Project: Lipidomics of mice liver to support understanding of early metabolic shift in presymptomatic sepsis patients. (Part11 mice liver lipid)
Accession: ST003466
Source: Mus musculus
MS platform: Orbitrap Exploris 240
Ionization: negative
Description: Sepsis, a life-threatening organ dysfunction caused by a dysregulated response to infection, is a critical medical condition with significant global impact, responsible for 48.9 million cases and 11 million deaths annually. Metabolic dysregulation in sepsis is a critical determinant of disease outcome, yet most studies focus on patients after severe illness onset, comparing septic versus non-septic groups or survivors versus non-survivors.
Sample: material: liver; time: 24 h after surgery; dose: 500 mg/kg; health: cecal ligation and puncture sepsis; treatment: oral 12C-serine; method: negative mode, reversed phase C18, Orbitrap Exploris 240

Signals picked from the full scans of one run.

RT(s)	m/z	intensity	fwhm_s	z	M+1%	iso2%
631	312.172	6.5e4	23	-	-	-
632	1124.170	3.8e5	13	1	101	-
632	911.466	2.3e5	13	-	-	-
632	887.490	2.0e5	18	-	-	-
632	996.501	1.9e5	15	-	-	-
632	892.484	1.8e5	17	-	-	-
632	986.473	1.1e5	19	1	57	-
632	1017.497	9.0e4	12	-	-	-
632	960.475	8.7e4	19	1	71	-
632	1021.457	7.1e4	7	-	-	-
632	1016.427	6.8e4	3	-	-	-
632	1087.424	6.8e4	11	-	-	-
632	1114.140	3.4e5	16	1	88	-
632	1033.474	2.3e5	18	-	-	-
632	970.501	2.2e5	19	1	73	-
632	1127.170	2.2e5	11	1	69	-
632	1022.449	1.4e5	8	-	-	-
632	1105.113	1.4e5	15	-	-	-
632	1025.448	1.3e5	8	-	-	-
632	955.460	1.3e5	18	-	-	-
632	1048.445	1.2e5	18	-	-	-
632	968.502	1.0e5	5	-	-	-
632	872.494	8.0e4	10	-	-	-
632	1028.461	8.0e4	19	-	-	-
632	449.312	7.3e4	16	-	-	-
633	1100.459	1.5e5	19	1	61	-
633	970.438	1.4e5	18	1	64	-
633	908.467	1.1e5	19	1	68	-
633	581.526	8.1e4	6	-	-	-
633	976.453	6.7e4	5	-	-	-
633	595.100	6.4e4	6	-	-	-
633	1044.434	6.4e4	18	-	-	-
634	1038.425	7.6e4	10	1	62	-
634	1146.198	8.9e4	9	1	82	67
634	492.362	8.5e4	18	-	-	-
634	893.489	8.3e4	18	-	-	-
634	1156.413	8.2e4	16	-	-	-
634	1078.463	8.1e4	7	1	73	-
634	1145.198	7.4e4	10	-	-	-
634	543.224	7.1e4	9	-	-	-
635	1163.434	7.8e4	21	-	-	-
635	211.949	6.9e4	10	-	-	-
635	1166.121	6.9e4	16	-	-	-
635	1084.415	6.5e4	7	1	54	-
636	1100.213	1.9e5	10	1	44	-
636	1023.451	7.6e4	7	-	-	-
636	1116.432	7.0e4	14	1	59	-
636	467.190	6.7e4	9	-	-	-
636	860.541	3.2e5	10	1	53	19
637	217.866	1.9e5	15	-	-	-
637	922.512	1.7e5	10	1	58	-
637	492.109	1.2e5	37	1	30	91
637	308.907	9.6e4	161	-	-	-
638	574.497	2.7e5	11	1	42	-
638	652.513	2.5e5	9	1	52	-
638	607.328	1.6e5	35	1	42	-
638	990.500	1.1e5	9	1	55	-
640	601.516	2.0e5	11	1	34	-
640	576.494	9.5e4	11	1	36	-
640	255.822	1.5e5	20	-	-	-
642	228.846	7.0e4	11	-	-	-
643	209.834	9.5e4	14	-	-	-
643	220.814	6.6e4	13	-	-	-
643	303.939	6.5e4	16	-	-	-
649	799.347	1.3e5	12	-	-	-
650	821.480	1.6e5	10	-	-	-
650	1480.889	8.4e4	13	1	85	28
650	252.997	2.2e5	23	-	-	-
650	772.502	1.1e5	11	-	-	-
650	1077.462	7.5e4	12	-	-	-
650	1014.424	7.2e4	14	-	-	-
651	786.369	3.7e5	11	-	-	-
651	788.367	2.4e5	12	1	49	-
651	780.337	2.2e5	11	1	39	14
651	502.138	2.0e5	35	-	-	-
651	271.921	8.5e4	18	-	-	-
651	801.345	8.4e4	10	1	36	-
651	796.397	7.8e4	9	-	-	-
651	869.490	7.8e4	10	-	-	-
652	881.609	1.7e5	12	-	-	-
652	930.457	1.5e5	14	-	-	-
652	704.515	1.4e5	9	-	-	-
652	229.874	1.3e5	39	-	-	-
652	749.479	1.2e5	10	1	28	-
652	764.581	1.2e5	13	1	61	-
652	695.484	1.0e5	10	1	54	-
652	924.458	8.6e4	12	1	55	-
652	986.477	7.0e4	14	-	-	-
652	222.028	6.8e4	19	-	-	-
652	879.516	3.1e5	12	1	31	-
652	1009.474	1.5e5	14	-	-	-
652	722.502	1.3e5	10	-	-	-
652	465.247	1.2e5	17	-	-	-
652	1138.430	1.1e5	15	-	-	-
652	543.224	8.9e4	16	-	-	-
652	827.455	8.6e4	9	-	-	-
652	925.511	7.8e4	11	-	-	-
652	1206.417	7.0e4	15	-	-	-
653	941.487	3.5e5	12	1	35	-
653	812.532	2.8e5	11	1	24	-
653	802.497	1.6e5	13	-	-	-
653	742.627	1.5e5	12	1	45	-
653	868.485	1.3e5	12	-	-	-
653	884.468	7.7e4	13	1	70	-
653	1055.556	7.3e4	12	-	-	-
654	841.510	1.8e5	12	1	29	-
654	905.516	9.8e4	13	1	36	-
654	208.977	9.4e4	18	-	-	-
654	962.473	7.6e4	13	1	64	-
654	931.460	7.6e4	12	-	-	-
654	746.550	7.3e4	12	-	-	-
654	958.462	6.8e4	13	1	51	-
654	880.606	3.3e5	13	-	-	-
654	1486.085	2.1e5	9	1	100	55
654	787.373	1.9e5	10	-	-	-
654	491.359	1.8e5	13	1	40	-
654	239.949	1.4e5	19	-	-	-
654	947.507	1.2e5	14	-	-	-
654	743.139	8.6e4	9	1	65	-
654	1024.445	8.3e4	13	1	71	-
654	310.905	6.5e4	23	-	-	-
655	986.564	1.7e5	13	1	74	-
655	887.465	1.3e5	10	1	74	-
655	203.087	1.1e5	14	-	-	-
655	805.535	1.1e5	11	1	51	-
655	956.457	1.0e5	14	-	-	-
655	889.483	8.8e4	9	-	-	-
655	890.470	8.6e4	12	-	-	-
655	1001.453	8.4e4	12	-	-	-
655	565.281	7.9e4	38	-	-	-
655	929.471	7.8e4	10	-	-	-
655	1010.476	6.5e4	11	-	-	-
656	800.497	3.5e5	12	1	47	-
656	924.594	3.4e5	13	1	55	-
656	840.507	3.2e5	12	-	-	-
656	1008.470	3.1e5	14	-	-	-
656	1002.454	2.5e5	13	1	46	-
656	862.486	2.2e5	13	1	51	-
656	826.500	2.1e5	13	-	-	-
656	827.511	2.0e5	12	1	41	-
656	876.521	1.3e5	11	1	63	-
656	1054.551	1.1e5	14	-	-	-
656	924.508	1.1e5	12	-	-	-
656	846.577	1.1e5	12	1	65	45
656	946.438	1.1e5	12	-	-	-
656	957.466	1.0e5	12	-	-	-
656	992.580	1.0e5	15	1	56	-
656	998.447	9.7e4	14	1	61	52
656	972.499	9.0e4	14	1	57	-
656	300.013	7.2e4	14	-	-	-
656	348.984	7.2e4	18	-	-	-
656	882.617	6.7e4	23	-	-	-
656	803.498	6.5e4	11	-	-	-
656	1092.432	6.4e4	14	-	-	-
656	904.512	2.4e5	12	-	-	-
656	1070.441	2.0e5	14	1	51	23
656	228.960	1.9e5	45	-	-	-
656	306.937	1.4e5	22	-	-	-
656	894.487	1.2e5	14	1	76	-
656	932.455	7.9e4	10	1	72	-
656	1027.161	7.9e4	11	1	72	-
656	1026.162	7.5e4	12	-	-	-
656	467.189	6.9e4	12	-	-	-
657	818.591	2.3e5	14	1	53	-
657	512.166	1.4e5	15	-	-	-
657	1076.460	1.3e5	15	-	-	-
657	504.135	1.2e5	35	-	-	-
657	946.501	1.9e5	14	-	-	-
657	1454.873	1.0e5	11	-	-	-
657	1025.161	6.9e4	27	-	-	-
657	257.955	6.7e4	34	-	-	-
659	254.957	1.6e5	37	-	-	-
659	770.561	8.6e4	11	-	-	-
659	804.575	6.9e4	21	-	-	-
660	274.960	9.1e4	32	-	-	-
661	221.842	3.3e5	153	-	-	-
661	257.819	1.3e5	132	-	-	-
661	225.897	1.2e5	19	-	-	-
661	231.918	8.3e4	14	-	-	-
662	769.557	2.4e5	12	-	-	-
662	261.892	1.4e5	51	-	-	-
663	790.596	1.5e5	16	1	50	17
672	804.552	1.3e5	12	1	60	18
672	844.606	1.1e5	17	1	52	18
672	868.606	9.9e4	13	1	58	-
679	776.560	9.5e4	14	1	51	-
682	294.885	1.4e5	131	-	-	-
683	977.153	8.0e4	11	1	85	67
683	743.139	6.7e4	12	1	69	59
691	801.344	6.7e4	11	-	-	-
693	800.340	1.5e5	11	-	-	-
693	801.473	7.6e4	11	1	50	-
693	780.554	3.2e5	13	1	50	16
693	802.338	1.4e5	11	1	47	43
698	434.872	1.3e5	159	-	-	-
700	700.528	6.7e4	14	-	-	-
701	845.610	1.3e5	15	1	33	-
703	844.607	2.5e5	15	-	-	-
704	860.542	7.6e4	10	-	-	-
704	966.500	7.5e4	12	-	-	-
